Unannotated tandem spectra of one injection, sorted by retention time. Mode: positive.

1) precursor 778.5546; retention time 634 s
776.5637 1
774.6464 1
645.5859 2
644.7028 1
644.5805 11
644.5250 4
643.5812 53
643.4061 1
643.3481 2
643.2974 1
642.5756 100
642.4368 4
642.3063 1
560.5172 1
231.0936 1
226.9506 2

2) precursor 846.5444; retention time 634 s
828.5449 2
645.5764 2
644.5850 7
644.4979 3
643.5903 11
643.5509 6
643.4904 2
642.5779 37
642.5093 7
581.5011 2
413.9866 2
390.8607 2
359.9419 2
339.3000 2
296.0857 2
226.9532 76
200.9505 3
159.9680 3
158.9680 100

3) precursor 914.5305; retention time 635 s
847.6981 1
713.5079 1
644.5487 1
643.5734 10
643.4722 2
642.5696 21
642.4394 2
376.8760 1
295.9411 2
294.9436 9
227.9512 4
226.9521 100
226.8813 2
210.1148 1
200.9515 2
161.1344 1
158.9675 39
158.9238 1

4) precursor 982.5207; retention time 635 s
980.8021 2
846.6528 1
644.5032 1
643.5701 5
642.8361 2
642.5880 10
642.5399 7
420.8855 2
362.9198 5
336.9307 1
294.9412 11
254.8775 2
249.1259 2
228.9613 2
227.9557 5
226.9531 100
158.9659 25
158.9296 2

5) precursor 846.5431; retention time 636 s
652.4086 4
643.5827 18
642.5870 36
642.4542 3
566.8835 3
227.9487 3
226.9504 82
200.9489 8
158.9695 100

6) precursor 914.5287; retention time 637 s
912.7136 2
644.5921 2
643.5820 9
643.4985 2
642.5870 16
362.9215 2
352.8954 2
337.1557 2
311.0197 3
294.9412 17
227.9519 4
227.8812 2
226.9536 100
184.0951 2
175.0352 2
159.9678 2
158.9677 35
142.0723 2

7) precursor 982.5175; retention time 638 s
979.7255 3
843.6149 3
644.5962 3
643.5753 4
643.5287 3
642.5825 10
642.5066 3
557.4628 3
437.8870 3
430.9075 3
429.0849 3
387.2810 3
362.9288 6
337.1426 4
336.9197 4
298.9817 4
294.9405 6
294.9107 8
270.9885 4
228.9466 4
227.9638 3
226.9543 100
216.9286 4
200.9551 3
158.9691 27

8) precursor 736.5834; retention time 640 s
734.6351 4
734.5620 4
691.5266 4
670.5767 10
669.5908 50
669.4895 4
669.2784 4
668.5962 100
668.4916 13
666.5868 4
410.8373 4
294.9377 5
226.9530 35
194.9936 4
158.9691 18
147.1203 4
135.0080 5
125.0062 4

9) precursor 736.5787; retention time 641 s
734.5693 8
691.5043 11
673.4804 4
670.5927 11
670.5314 8
669.6049 38
669.5712 29
668.5889 100
601.5482 5
576.3561 5
530.9748 4
482.3295 5
430.9070 6
337.1891 4
270.9753 4
226.9532 32
226.8949 5
200.9415 6
158.9660 22

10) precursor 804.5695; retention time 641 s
671.6101 9
670.6122 18
669.5900 48
669.5042 8
668.5917 65
668.4932 14
644.5684 6
500.8195 6
431.2359 6
430.8963 6
362.9158 16
315.0059 7
294.9291 7
282.2813 6
243.1362 6
226.9537 100
184.0709 6
158.9671 10

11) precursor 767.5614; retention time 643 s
767.5546 20
765.5831 10
765.5433 5
764.6436 5
727.4758 6
642.5879 9
642.4589 7
633.5469 5
633.5020 5
631.5201 7
498.8916 5
430.8887 6
403.2158 5
401.2408 8
399.2054 19
397.2168 9
397.1597 5
362.9322 18
333.1681 5
311.1620 9
294.9433 8
294.8623 6
233.0218 5
226.9533 100
158.9675 24
135.0075 5

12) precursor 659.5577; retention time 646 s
659.5568 100
657.5896 8
657.3855 4
322.9633 4
320.8672 5
316.1539 4
289.1414 8
252.9714 6
226.9417 7
216.9156 7
158.9665 4

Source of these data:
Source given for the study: animalia
MS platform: maXis
Preparation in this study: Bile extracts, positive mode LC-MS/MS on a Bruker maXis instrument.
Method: positive mode LC-MS/MS, maXis
Material: bile
Data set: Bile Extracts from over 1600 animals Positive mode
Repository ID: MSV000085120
